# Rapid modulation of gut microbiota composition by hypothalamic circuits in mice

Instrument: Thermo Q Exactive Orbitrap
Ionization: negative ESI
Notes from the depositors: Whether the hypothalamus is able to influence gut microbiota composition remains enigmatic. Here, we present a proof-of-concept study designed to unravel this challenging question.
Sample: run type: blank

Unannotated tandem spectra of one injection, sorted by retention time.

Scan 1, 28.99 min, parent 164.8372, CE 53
strong (>30%): 164.8372 61.9884
medium (5-30%): 117.9687 91.9925

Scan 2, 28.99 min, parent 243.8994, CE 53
strong (>30%): 61.9883
medium (5-30%): 91.9929 86.9929 61.0662

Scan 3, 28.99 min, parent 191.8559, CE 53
strong (>30%): 163.8739 145.8640 61.9883
medium (5-30%): 133.9513 92.9991 91.9892 86.8837 79.8822

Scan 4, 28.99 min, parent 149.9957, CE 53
strong (>30%): 91.9915 77.3500 76.3462 70.7399 65.4775 63.3390

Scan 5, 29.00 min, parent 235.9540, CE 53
strong (>30%): 61.9884
medium (5-30%): 170.8901 159.6687 152.7390 91.9904 57.0910 54.1682 52.3058

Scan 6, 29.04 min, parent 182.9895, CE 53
strong (>30%): 68.9958
medium (5-30%): 112.9871

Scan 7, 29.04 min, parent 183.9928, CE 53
strong (>30%): 69.9992 68.9958
medium (5-30%): 113.9903 112.9870

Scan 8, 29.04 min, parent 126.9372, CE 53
strong (>30%): 82.9465
medium (5-30%): 91.9937 91.9888 83.9887

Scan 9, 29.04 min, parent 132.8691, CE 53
strong (>30%): 132.8695 68.9959
medium (5-30%): 115.0054 114.1283 112.9869 91.9906 84.0019 71.0141

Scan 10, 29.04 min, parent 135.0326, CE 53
strong (>30%): 135.0332 92.0263 65.0146
medium (5-30%): 132.1118 91.9905 66.0099 53.9641

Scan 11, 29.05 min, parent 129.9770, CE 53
strong (>30%): 61.9883
weak (<5%): 76.5793 60.0732 60.0480

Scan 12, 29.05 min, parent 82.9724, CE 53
strong (>30%): 76.0647 71.0591 69.6656

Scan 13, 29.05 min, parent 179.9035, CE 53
strong (>30%): 61.9882
medium (5-30%): 138.9425 91.9926 63.0006

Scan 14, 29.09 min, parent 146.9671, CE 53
strong (>30%): 61.9883

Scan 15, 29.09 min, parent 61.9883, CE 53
strong (>30%): 61.9884

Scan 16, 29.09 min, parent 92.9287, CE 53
strong (>30%): 92.9290 65.9984 65.0146 64.0069
medium (5-30%): 61.8950 59.9441

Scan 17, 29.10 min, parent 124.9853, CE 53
strong (>30%): 61.9883
weak (<5%): 109.0356 83.8939 78.8827 68.9122

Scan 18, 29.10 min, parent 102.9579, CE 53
strong (>30%): 81.3006 70.6308 61.9886 59.0221

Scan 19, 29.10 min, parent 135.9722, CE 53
strong (>30%): 61.9884
medium (5-30%): 135.9726 91.9918 77.9313 59.0746

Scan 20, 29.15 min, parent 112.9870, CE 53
strong (>30%): 68.9959
weak (<5%): 112.9870

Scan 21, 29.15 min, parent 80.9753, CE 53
strong (>30%): 56.0032

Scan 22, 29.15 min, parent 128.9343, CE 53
strong (>30%): 84.9436
medium (5-30%): 112.9259 110.0658 91.9912

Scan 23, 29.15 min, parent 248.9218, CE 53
strong (>30%): 99.9268 61.9883
medium (5-30%): 224.8609 91.9886 80.0919 54.9425

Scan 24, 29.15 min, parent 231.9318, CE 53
strong (>30%): 61.9884
medium (5-30%): 99.9267
weak (<5%): 189.8606 163.1637 146.9679 113.0433 61.0008 60.0261

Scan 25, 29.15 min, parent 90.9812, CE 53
strong (>30%): 69.2449 60.7593

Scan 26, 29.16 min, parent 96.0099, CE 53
strong (>30%): 96.0101 68.0143 50.0035
medium (5-30%): 91.9921

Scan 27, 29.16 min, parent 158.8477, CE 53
strong (>30%): 103.3715 102.9065 93.4637 76.2898 59.7826 52.2270

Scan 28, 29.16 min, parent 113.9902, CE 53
strong (>30%): 107.4575 91.9912 90.4727 84.3546 75.6635 75.6166 69.9994 68.9959

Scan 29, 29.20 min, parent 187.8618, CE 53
strong (>30%): 159.8801 141.8694 61.9883
medium (5-30%): 187.8620
weak (<5%): 145.8539 104.0102 79.9891

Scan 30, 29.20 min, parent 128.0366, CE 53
strong (>30%): 128.0368
medium (5-30%): 102.7747 89.2893 74.3968 71.5944

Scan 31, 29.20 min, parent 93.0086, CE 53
strong (>30%): 93.0107 65.0146
medium (5-30%): 77.8994

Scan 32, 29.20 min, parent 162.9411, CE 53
strong (>30%): 61.9883
weak (<5%): 132.8625 116.0620 65.9986 63.9658

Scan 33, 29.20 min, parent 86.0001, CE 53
strong (>30%): 86.0003
medium (5-30%): 71.5077 69.4064 61.0532 60.1692 55.0221

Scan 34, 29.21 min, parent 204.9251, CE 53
strong (>30%): 61.9884
medium (5-30%): 68.0952 50.9430
weak (<5%): 52.9468

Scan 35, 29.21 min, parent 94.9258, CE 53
strong (>30%): 94.9259 91.9910

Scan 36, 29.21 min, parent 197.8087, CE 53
strong (>30%): 197.8096 162.8408 91.9909 61.9884
medium (5-30%): 161.9531 78.9788

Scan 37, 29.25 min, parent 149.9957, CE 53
strong (>30%): 149.9958 113.4301 106.0060
medium (5-30%): 87.7975 77.0641 54.4958 53.6712

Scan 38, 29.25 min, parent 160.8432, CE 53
strong (>30%): 160.8435
medium (5-30%): 150.1449 55.9180 52.9751

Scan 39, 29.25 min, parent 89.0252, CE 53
strong (>30%): 89.0251
weak (<5%): 59.5705 56.4057 53.4805 52.5576 51.3326 50.2237

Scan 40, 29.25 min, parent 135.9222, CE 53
strong (>30%): 61.9884
medium (5-30%): 91.9913 76.0986 65.9988

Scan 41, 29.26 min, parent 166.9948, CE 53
strong (>30%): 68.9958
medium (5-30%): 149.5415 139.5283 85.6387 65.6612

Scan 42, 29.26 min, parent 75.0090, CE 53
strong (>30%): 75.0091
medium (5-30%): 63.5993 62.9866 58.7854 51.3789 50.1981 50.1243

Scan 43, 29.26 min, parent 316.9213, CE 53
strong (>30%): 61.9883
medium (5-30%): 287.1116 134.8319 91.9914 57.0382

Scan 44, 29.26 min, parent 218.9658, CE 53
strong (>30%): 91.9920 68.9961 61.9883
medium (5-30%): 183.0238 154.9492 112.9878 64.9776

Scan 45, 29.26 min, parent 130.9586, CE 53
strong (>30%): 124.5596 53.3220 50.0829

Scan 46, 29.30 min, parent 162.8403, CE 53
strong (>30%): 61.9883
medium (5-30%): 162.8407 91.9922
weak (<5%): 125.8926 105.9046

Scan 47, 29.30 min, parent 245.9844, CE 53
strong (>30%): 61.9884
weak (<5%): 151.5719 91.9903 87.4971 76.7148

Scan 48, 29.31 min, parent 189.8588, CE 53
strong (>30%): 161.8768 143.8666 61.9883
medium (5-30%): 189.8587
weak (<5%): 118.1170 93.1024 83.1107 71.0750

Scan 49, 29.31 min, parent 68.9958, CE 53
strong (>30%): 60.1828 58.5621 57.0022 52.8869

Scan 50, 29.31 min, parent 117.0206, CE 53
strong (>30%): 99.9268 73.0297
medium (5-30%): 107.7582 95.6952 86.7076 69.1217 66.1679 61.7870

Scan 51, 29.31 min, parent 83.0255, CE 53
strong (>30%): 83.0255
medium (5-30%): 67.3141 66.4512 60.7574

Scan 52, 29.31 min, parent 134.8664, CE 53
strong (>30%): 134.8667 92.0267
medium (5-30%): 111.0535 91.9926 91.9876 86.9430 65.0148 53.0595

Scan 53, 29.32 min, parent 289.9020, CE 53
strong (>30%): 61.9882
medium (5-30%): 262.5957 119.2527 111.0417 88.7977 69.5069 60.5458 55.2389 52.7148 51.9584 50.2369

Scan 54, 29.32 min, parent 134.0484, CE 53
strong (>30%): 134.0486 107.0377 96.8703 80.0561 52.0409

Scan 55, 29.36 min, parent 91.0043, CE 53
strong (>30%): 75.4975 72.7107 64.5549 58.2673

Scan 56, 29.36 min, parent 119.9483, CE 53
strong (>30%): 61.9884

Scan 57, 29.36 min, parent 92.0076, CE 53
strong (>30%): 59.2924 51.9826

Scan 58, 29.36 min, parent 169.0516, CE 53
strong (>30%): 169.0521 85.0303 66.0328 52.9091

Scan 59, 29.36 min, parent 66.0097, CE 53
strong (>30%): 66.0099
weak (<5%): 57.3793

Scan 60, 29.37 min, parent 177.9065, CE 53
strong (>30%): 61.9883
medium (5-30%): 91.9939 91.9891 69.0883

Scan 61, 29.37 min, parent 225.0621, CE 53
strong (>30%): 181.0435 134.5412 117.3887 114.4172 91.9917 81.1686 75.8059 61.9884 60.5156 54.2773

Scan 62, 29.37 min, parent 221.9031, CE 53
strong (>30%): 132.8446 120.0802 118.9016 91.9923 52.9055

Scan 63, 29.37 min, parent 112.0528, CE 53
strong (>30%): 112.0533 82.9020 65.1430 53.4384

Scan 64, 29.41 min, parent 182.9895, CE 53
strong (>30%): 68.9958
medium (5-30%): 112.9872

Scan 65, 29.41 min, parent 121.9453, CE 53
strong (>30%): 61.9884
weak (<5%): 102.8351 65.9738 60.1926 50.6058 50.5911

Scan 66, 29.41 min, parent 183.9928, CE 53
strong (>30%): 69.9993 68.9958
medium (5-30%): 113.9906 112.9870
weak (<5%): 130.8772 91.9894

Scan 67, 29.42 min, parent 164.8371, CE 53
strong (>30%): 164.8378 61.9884
medium (5-30%): 105.9562 52.0259 50.0466

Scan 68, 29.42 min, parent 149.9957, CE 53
strong (>30%): 146.9713 93.0781 91.9900 87.0141 80.0655

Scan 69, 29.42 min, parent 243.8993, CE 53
strong (>30%): 61.9883
medium (5-30%): 243.9016 223.8991 183.7984

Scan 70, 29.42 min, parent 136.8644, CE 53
strong (>30%): 136.8644 90.8479 75.9912
medium (5-30%): 108.1669 103.3145 92.2307 74.6386 56.3609

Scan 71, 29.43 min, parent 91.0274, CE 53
strong (>30%): 89.4385 70.8954 66.9675 63.9984 51.4837

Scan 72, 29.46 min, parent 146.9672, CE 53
strong (>30%): 61.9883

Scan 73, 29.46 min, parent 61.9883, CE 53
strong (>30%): 61.9883

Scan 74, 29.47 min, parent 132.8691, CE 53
strong (>30%): 132.8690 68.9959
medium (5-30%): 122.8459 115.0051 112.9872 106.1243 71.0140
